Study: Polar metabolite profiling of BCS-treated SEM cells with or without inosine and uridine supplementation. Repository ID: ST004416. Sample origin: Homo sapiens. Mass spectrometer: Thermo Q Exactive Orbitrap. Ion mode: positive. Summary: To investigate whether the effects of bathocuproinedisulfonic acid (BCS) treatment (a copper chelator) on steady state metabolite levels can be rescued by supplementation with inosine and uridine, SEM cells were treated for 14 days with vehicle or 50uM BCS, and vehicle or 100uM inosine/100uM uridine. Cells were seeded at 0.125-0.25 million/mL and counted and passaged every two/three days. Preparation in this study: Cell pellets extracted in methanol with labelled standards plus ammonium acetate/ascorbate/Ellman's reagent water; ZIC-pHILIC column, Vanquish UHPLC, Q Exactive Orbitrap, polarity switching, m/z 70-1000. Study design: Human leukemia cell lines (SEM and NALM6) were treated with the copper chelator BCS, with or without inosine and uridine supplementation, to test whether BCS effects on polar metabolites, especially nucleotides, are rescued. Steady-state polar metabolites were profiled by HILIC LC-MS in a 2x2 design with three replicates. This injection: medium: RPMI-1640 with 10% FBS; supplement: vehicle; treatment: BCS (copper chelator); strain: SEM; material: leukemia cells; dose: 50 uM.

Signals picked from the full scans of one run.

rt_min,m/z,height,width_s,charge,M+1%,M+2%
5.19,260.185,7.4e4,13,-,-,-
5.19,484.254,7.0e4,21,-,-,-
5.21,203.139,8.6e5,24,1,11,-
5.21,144.175,1.9e5,25,-,-,-
5.21,126.101,1.5e5,31,-,-,-
5.21,371.315,1.4e5,33,-,-,-
5.21,254.211,8.8e4,12,-,-,-
5.21,237.169,8.5e4,21,-,-,-
5.21,173.133,8.4e4,15,-,-,-
5.21,163.148,6.5e4,6,-,-,-
5.23,247.088,1.1e5,60,-,-,-
5.23,328.109,9.4e4,61,-,-,-
5.23,271.095,8.9e4,21,-,-,-
5.23,151.058,7.6e4,12,-,-,-
5.25,144.138,2.1e5,54,-,-,-
5.25,422.337,1.5e5,76,-,-,-
5.25,665.464,1.2e5,91,-,-,-
5.25,445.177,1.1e5,30,-,-,-
5.25,290.269,1.0e5,69,-,-,-
5.25,203.062,1.0e5,32,-,-,-
5.25,174.112,8.3e4,7,-,-,-
5.25,217.118,8.3e4,28,-,-,-
5.25,191.143,7.6e4,21,-,-,-
5.25,366.300,7.4e4,7,-,-,-
5.25,448.233,7.1e4,14,-,-,-
5.25,203.055,7.0e4,15,-,-,-
5.25,120.044,6.0e4,6,-,-,-
5.26,305.268,1.1e5,72,-,-,-
5.26,113.023,1.0e5,38,-,-,-
5.26,380.964,9.5e4,25,-,-,-
5.26,239.066,9.4e4,40,-,-,-
5.26,535.092,8.3e4,8,-,-,-
5.26,236.149,7.9e4,9,-,-,-
5.26,370.331,7.4e4,16,-,-,-
5.26,126.055,6.6e4,13,-,-,-
5.26,180.175,6.4e4,16,-,-,-
5.28,533.388,1.1e5,79,-,-,-
5.28,72.050,9.5e4,46,-,-,-
5.28,130.154,6.9e4,13,-,-,-
5.30,413.775,1.5e5,7,-,-,-
